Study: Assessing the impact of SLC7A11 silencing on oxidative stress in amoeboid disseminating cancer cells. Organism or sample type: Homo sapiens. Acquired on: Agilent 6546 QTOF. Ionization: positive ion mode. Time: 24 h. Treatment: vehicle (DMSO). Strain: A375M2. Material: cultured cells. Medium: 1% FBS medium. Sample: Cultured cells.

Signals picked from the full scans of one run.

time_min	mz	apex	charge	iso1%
10.74	410.067	2.1e4	-	-
10.74	596.261	1.5e4	-	-
10.74	110.974	1.4e4	-	-
10.74	493.038	1.3e4	-	-
10.74	144.064	1.1e4	-	-
10.74	341.099	8.6e3	-	-
10.74	258.161	8.5e3	-	-
10.74	950.345	8.1e3	-	-
10.74	141.064	7.1e3	-	-
10.74	363.080	6.3e3	-	-
10.74	138.089	6.1e3	-	-
10.74	761.988	5.3e3	-	-
10.76	327.117	3.5e4	1	16
10.76	113.004	1.3e4	-	-
10.76	574.279	1.2e4	1	41
10.76	212.036	1.0e4	-	-
10.76	428.228	6.9e3	2	70
10.76	360.119	6.3e3	-	-
10.78	348.235	3.2e4	1	28
10.78	370.217	1.2e4	-	-
10.78	531.214	1.1e4	-	-
10.78	398.075	9.4e3	-	-
10.78	323.143	8.5e3	-	-
10.79	265.102	1.3e4	-	-
10.79	461.232	6.2e3	-	-
10.79	1010.512	5.7e3	-	-
10.79	909.460	5.6e3	-	-
10.81	260.183	1.5e4	-	-
10.81	201.067	1.0e4	-	-
10.83	328.111	1.2e4	-	-
10.83	608.007	8.6e3	-	-
10.83	283.149	6.6e3	-	-
10.83	533.302	5.6e3	-	-
10.83	623.974	5.5e3	-	-
10.84	705.208	1.2e4	-	-
10.84	921.761	7.1e3	-	-
10.86	992.679	8.0e3	-	-
10.86	655.233	7.7e3	-	-
10.86	992.592	7.3e3	-	-
10.86	930.690	7.0e3	-	-
10.86	921.695	6.1e3	-	-
10.88	868.654	1.0e4	-	-
10.88	1002.295	1.0e4	-	-
10.88	930.767	7.5e3	-	-
10.88	930.632	7.5e3	-	-
10.88	930.707	7.0e3	-	-
10.88	930.839	6.7e3	-	-
10.88	1002.138	6.4e3	-	-
10.88	930.487	5.6e3	-	-
10.88	921.906	5.4e3	-	-
10.89	300.334	1.7e4	-	-
10.89	493.036	1.2e4	-	-
10.89	323.118	8.6e3	-	-
10.89	1085.652	7.5e3	-	-
10.89	1085.729	7.2e3	-	-
10.89	921.953	7.1e3	-	-
10.89	860.247	6.4e3	-	-
10.89	1002.370	5.8e3	-	-
10.89	921.631	5.6e3	-	-
10.91	579.232	3.5e4	-	-
10.91	557.250	2.7e4	-	-
10.91	295.094	2.6e4	-	-
10.91	471.056	2.5e4	-	-
10.91	857.354	2.4e4	-	-
10.91	113.070	2.2e4	-	-
10.91	551.233	1.8e4	-	-
10.91	701.487	1.7e4	-	-
10.91	169.131	1.4e4	-	-
10.91	574.278	1.2e4	-	-
10.91	596.261	9.9e3	-	-
10.91	362.128	8.7e3	-	-
10.91	209.090	8.3e3	-	-
10.91	325.121	8.3e3	-	-
10.91	144.064	7.9e3	-	-
10.91	1002.058	7.9e3	-	-
10.91	509.002	7.1e3	-	-
10.91	939.634	6.7e3	-	-
10.91	930.564	6.4e3	3	87
10.93	112.111	2.1e4	-	-
10.93	183.147	1.9e4	-	-
10.93	229.152	1.5e4	-	-
10.93	125.070	1.2e4	-	-
10.93	416.223	1.2e4	-	-
10.93	183.111	1.0e4	-	-
10.93	141.065	7.1e3	-	-
10.93	1114.482	7.0e3	-	-
10.93	138.090	5.9e3	-	-
10.96	369.105	6.9e3	-	-
10.96	646.349	6.4e3	-	-
10.96	328.111	6.2e3	-	-
10.98	326.129	2.9e4	1	19
10.98	113.004	8.0e3	-	-
10.98	540.040	7.7e3	-	-
10.98	560.264	6.5e3	-	-
10.98	1010.386	5.4e3	-	-
10.98	197.988	5.3e3	-	-
10.99	370.095	1.6e4	-	-
10.99	255.131	1.2e4	-	-
11.01	452.220	2.8e4	1	30
11.01	216.121	1.7e4	-	-
11.03	304.208	3.0e4	-	-
11.04	857.456	2.1e4	1	41
11.04	879.438	1.4e4	1	64
11.08	386.134	8.0e3	-	-
11.09	533.301	1.2e4	-	-
11.13	888.056	5.5e3	-	-
11.13	1026.213	5.3e3	-	-
11.16	273.164	2.8e4	-	-
11.16	987.995	5.7e3	-	-
11.18	304.151	7.6e3	-	-
11.18	988.115	5.5e3	-	-
11.21	304.208	2.2e4	-	-
11.21	444.254	1.1e4	-	-
11.21	275.103	7.4e3	-	-
11.21	169.095	7.2e3	-	-
11.23	297.085	1.3e4	-	-
11.23	120.079	7.2e3	-	-
11.28	309.123	1.9e4	1	19
11.29	386.128	1.0e4	-	-
11.33	360.198	1.1e4	-	-
11.33	295.148	7.1e3	-	-
11.34	143.071	3.4e4	-	-
11.34	115.053	2.6e4	-	-
11.34	117.056	2.3e4	-	-
11.34	142.063	1.7e4	-	-
11.34	321.127	1.5e4	-	-
11.34	170.058	1.3e4	-	-
11.34	199.069	1.3e4	-	-
11.34	302.096	7.2e3	-	-
11.36	374.105	2.3e4	-	-
11.36	544.050	1.2e4	-	-
11.36	566.030	7.3e3	-	-
11.38	236.897	3.4e4	-	-
11.38	488.244	1.9e4	-	-
11.38	218.887	9.0e3	-	-
11.38	450.806	8.1e3	-	-
11.38	282.890	7.2e3	-	-
11.38	126.935	6.5e3	-	-
11.38	109.942	6.3e3	-	-
11.38	118.926	6.3e3	-	-
11.38	304.884	5.9e3	-	-
11.38	252.862	5.3e3	-	-
11.38	174.876	5.3e3	-	-
11.39	102.924	2.5e4	-	-
11.39	298.867	1.7e4	-	-
11.39	428.824	1.6e4	-	-
11.39	510.225	1.3e4	1	37
11.39	258.879	9.2e3	-	-
11.39	242.914	7.3e3	-	-
11.39	456.822	6.5e3	-	-
11.39	136.929	6.3e3	-	-
11.39	320.849	5.3e3	-	-
11.41	116.940	2.5e4	-	-
11.41	434.840	8.9e3	-	-
11.41	566.840	6.9e3	-	-
11.41	249.154	5.8e3	-	-
11.41	372.866	5.4e3	-	-
11.43	313.117	9.5e3	-	-
11.43	196.915	9.0e3	-	-
11.43	202.922	6.2e3	-	-
11.44	574.027	2.8e4	-	-
11.46	169.095	3.3e4	-	-
11.46	136.041	1.1e4	-	-
11.46	318.108	1.0e4	-	-
11.46	127.085	7.9e3	-	-
11.48	719.230	3.5e4	-	-
11.48	321.127	1.2e4	-	-
11.54	130.063	3.0e4	-	-
11.54	103.053	2.5e4	-	-
11.54	132.079	2.5e4	-	-
11.54	146.058	2.3e4	-	-
11.54	158.082	2.2e4	-	-
11.54	313.112	1.9e4	-	-
11.54	117.056	1.7e4	-	-
11.54	144.079	1.4e4	-	-
11.54	263.136	9.5e3	-	-
11.56	299.106	2.7e4	-	-
11.56	104.048	1.4e4	-	-
11.69	1377.588	6.8e3	-	-
11.73	1545.345	5.5e3	-	-
11.79	1426.729	7.2e3	-	-
11.88	324.046	2.0e4	-	-
11.89	1051.672	1.1e4	-	-
11.89	1201.913	1.0e4	-	-
11.89	1120.523	8.7e3	-	-
11.89	1120.458	8.6e3	-	-
11.89	1292.439	7.0e3	-	-
11.89	1123.252	6.7e3	-	-
11.89	1292.363	6.2e3	-	-
11.89	1381.388	5.9e3	-	-
11.91	1120.388	1.0e4	-	-
11.91	1121.851	8.6e3	-	-
11.94	353.217	3.4e4	-	-
11.94	162.125	1.7e4	-	-
11.99	195.110	1.1e4	-	-
12.01	299.105	7.1e3	-	-
12.03	129.067	1.6e4	-	-
12.03	263.134	1.1e4	-	-
12.03	105.042	9.9e3	-	-
12.04	104.047	3.4e4	-	-
12.04	126.053	3.3e4	-	-
12.04	146.094	2.8e4	-	-
12.04	117.055	1.9e4	-	-
12.04	372.147	1.6e4	-	-
12.04	107.047	1.3e4	-	-
12.04	172.072	1.3e4	-	-
12.04	574.276	1.1e4	-	-
12.04	329.077	1.0e4	-	-
12.04	203.114	1.0e4	-	-
12.04	505.035	1.0e4	-	-
12.14	331.203	1.1e4	-	-
12.21	328.326	8.6e3	-	-
12.21	116.939	7.1e3	-	-
12.26	176.968	6.0e3	-	-
12.33	377.211	1.2e4	-	-
12.36	318.136	1.7e4	-	-
12.39	1024.727	3.4e4	-	-
12.39	1460.464	3.0e4	-	-
12.39	931.570	2.7e4	-	-
12.39	1277.405	2.4e4	1	126
12.39	852.195	2.3e4	-	-
12.39	1138.140	1.9e4	3	155
12.39	1023.030	1.9e4	-	-
12.39	931.935	1.9e4	1	58
12.39	1459.884	1.8e4	1	75
12.39	1280.399	1.8e4	2	103
12.39	931.386	1.7e4	-	-
12.39	1155.689	1.7e4	-	-
12.39	1282.895	1.7e4	2	88
12.39	1141.016	1.7e4	-	-
12.39	930.027	1.7e4	-	-
12.39	1485.172	1.6e4	-	-
12.39	933.568	1.6e4	-	-
12.39	933.482	1.5e4	-	-
12.39	1282.397	1.5e4	2	85
12.39	933.295	1.5e4	-	-
12.39	1158.027	1.5e4	-	-
12.39	852.028	1.5e4	3	128
12.39	1140.689	1.5e4	3	123
12.39	1463.462	1.4e4	-	-
12.39	853.938	1.4e4	3	79
12.39	1140.148	1.4e4	3	127
12.39	1302.649	1.4e4	-	-
12.39	1025.222	1.3e4	-	-
12.39	1040.220	1.2e4	-	-
12.39	854.029	1.2e4	-	-
12.39	1485.749	1.2e4	-	-
12.39	933.205	1.2e4	-	-
12.39	1282.668	1.2e4	-	-
12.39	854.105	1.2e4	-	-
12.39	933.745	1.1e4	-	-
12.39	1485.448	1.1e4	-	-
12.39	1283.519	1.1e4	-	-
12.39	1159.686	1.1e4	3	128
12.39	1155.902	1.1e4	-	-
12.39	1028.523	1.1e4	2	91
12.39	1305.147	1.0e4	-	-
12.39	1277.278	1.0e4	-	-
12.39	935.385	1.0e4	-	-
12.39	1022.028	1.0e4	-	-
12.39	1302.524	1.0e4	-	-
12.39	1143.138	9.9e3	-	-
12.39	1304.663	9.8e3	-	-
12.39	1300.263	9.8e3	-	-
12.39	1025.238	9.2e3	-	-
12.39	1463.031	8.9e3	-	-
12.39	1160.460	8.3e3	-	-
12.39	1285.523	7.9e3	2	113
12.39	1303.023	7.6e3	-	-
12.39	1043.620	7.5e3	-	-
12.41	931.662	3.3e4	-	-
12.41	1024.524	3.3e4	2	68
12.41	1278.283	3.3e4	-	-
12.41	929.937	3.2e4	-	-
12.41	929.846	3.2e4	-	-
12.41	1138.362	3.1e4	-	-
12.41	1460.320	3.0e4	-	-
12.41	929.390	2.9e4	-	-
12.41	1138.251	2.7e4	3	108
12.41	1460.175	2.7e4	-	-
12.41	931.754	2.7e4	-	-
12.41	852.276	2.6e4	-	-
12.41	1022.128	2.6e4	1	49
12.41	1460.036	2.5e4	1	39
12.41	1135.584	2.5e4	3	308
12.41	1138.696	2.5e4	-	-
12.41	931.479	2.3e4	-	-
12.41	931.843	2.3e4	-	-
12.41	1280.654	2.2e4	-	-
12.41	1280.529	2.1e4	-	-
12.41	1024.425	2.0e4	2	151
12.41	1299.645	1.9e4	2	79
12.41	1460.750	1.9e4	-	-
12.41	1299.664	1.9e4	-	-
12.41	852.107	1.9e4	3	103
12.41	1460.629	1.8e4	-	-
12.41	1299.779	1.8e4	-	-
12.41	1282.652	1.8e4	2	82
12.41	1140.903	1.8e4	-	-
12.41	1026.629	1.7e4	2	73
12.41	1140.133	1.7e4	1	89
12.41	933.660	1.7e4	-	-
12.41	1026.325	1.7e4	2	113
12.41	1283.021	1.6e4	-	-
12.41	1026.222	1.6e4	2	106
12.41	1026.422	1.6e4	2	109
12.41	1485.599	1.6e4	-	-
12.41	1140.357	1.6e4	-	-
12.41	929.296	1.6e4	-	-
12.41	1280.672	1.6e4	-	-
12.41	1024.327	1.6e4	-	-
12.41	1283.392	1.6e4	-	-
12.41	1282.528	1.5e4	2	87
12.41	1025.125	1.5e4	1	77
12.41	1299.526	1.5e4	2	123
12.41	1136.692	1.5e4	-	-
12.41	933.758	1.4e4	-	-
12.41	1463.619	1.4e4	-	-
12.41	1277.423	1.4e4	-	-
12.41	1281.027	1.4e4	-	-
12.41	854.189	1.4e4	-	-
12.41	852.526	1.4e4	-	-
12.41	933.018	1.3e4	-	-
12.41	1459.757	1.3e4	-	-
12.41	1040.124	1.2e4	-	-
12.41	1157.910	1.2e4	-	-
12.41	933.840	1.2e4	-	-
12.41	1463.316	1.2e4	-	-
12.41	1042.424	1.2e4	-	-
12.41	1300.282	1.2e4	-	-
12.41	1157.814	1.1e4	3	123
12.41	1042.322	1.1e4	-	-
12.41	1143.245	1.1e4	-	-
12.41	1042.229	1.1e4	-	-
12.41	1282.270	1.1e4	2	122
12.41	1278.643	1.1e4	-	-
12.41	930.121	1.1e4	-	-
12.41	1023.045	1.1e4	-	-
12.41	1463.170	1.1e4	-	-
12.41	1159.579	1.1e4	-	-
12.41	1142.688	1.0e4	-	-
12.41	1143.360	1.0e4	-	-
12.41	1142.803	1.0e4	-	-
12.41	1160.133	1.0e4	-	-
12.41	1043.819	9.9e3	-	-
12.41	1135.474	9.9e3	-	-
12.41	1028.621	9.9e3	-	-
12.41	1299.922	9.6e3	-	-
12.41	1280.295	9.6e3	-	-
12.41	1039.819	9.6e3	-	-
12.41	1028.813	9.5e3	-	-
12.41	1302.783	9.4e3	-	-
12.41	1158.358	9.3e3	-	-
12.41	1302.391	9.3e3	2	90
12.41	1044.019	9.2e3	-	-
12.41	945.661	9.2e3	-	-
12.41	855.357	9.1e3	-	-
12.41	1277.966	9.0e3	-	-
12.41	1028.420	8.9e3	-	-
12.41	1463.891	8.8e3	-	-
12.41	1304.394	8.8e3	2	114
12.41	1488.746	8.5e3	-	-
12.41	1160.345	8.5e3	-	-
12.41	945.391	8.2e3	-	-
12.41	1463.732	7.6e3	-	-
12.41	1465.456	7.5e3	1	116
12.41	1285.649	7.0e3	2	114
12.43	1022.829	3.5e4	-	-
12.43	1022.929	2.6e4	-	-
12.43	1460.605	2.3e4	-	-
12.43	1459.902	1.9e4	1	51
12.43	190.083	1.7e4	-	-
12.43	1140.697	1.6e4	3	113
12.43	1159.798	1.5e4	-	-
12.43	1304.643	1.5e4	-	-
12.43	1280.279	1.5e4	2	126
12.43	933.112	1.4e4	-	-
12.43	933.384	1.3e4	-	-
12.43	1304.753	1.2e4	-	-
12.43	1463.601	1.2e4	-	-
12.43	1463.751	1.2e4	-	-
12.43	1304.522	1.2e4	2	84
12.43	1139.032	1.2e4	1	105
12.43	1155.251	1.1e4	3	158
12.43	1043.921	1.1e4	2	71
12.43	1157.797	1.1e4	3	130
12.43	935.112	1.0e4	-	-
12.43	1028.825	9.7e3	-	-
12.43	1039.916	9.6e3	2	71
12.43	1026.025	9.6e3	2	140
12.43	1043.722	9.4e3	2	90
12.43	1465.599	9.0e3	-	-
12.43	1466.309	8.9e3	-	-
12.43	1463.189	8.8e3	-	-
12.43	1139.911	8.7e3	3	178
12.43	1281.044	8.7e3	-	-
12.43	933.394	8.6e3	-	-
12.43	1281.157	8.6e3	-	-
12.43	1159.917	8.5e3	3	125
12.43	855.606	8.2e3	-	-
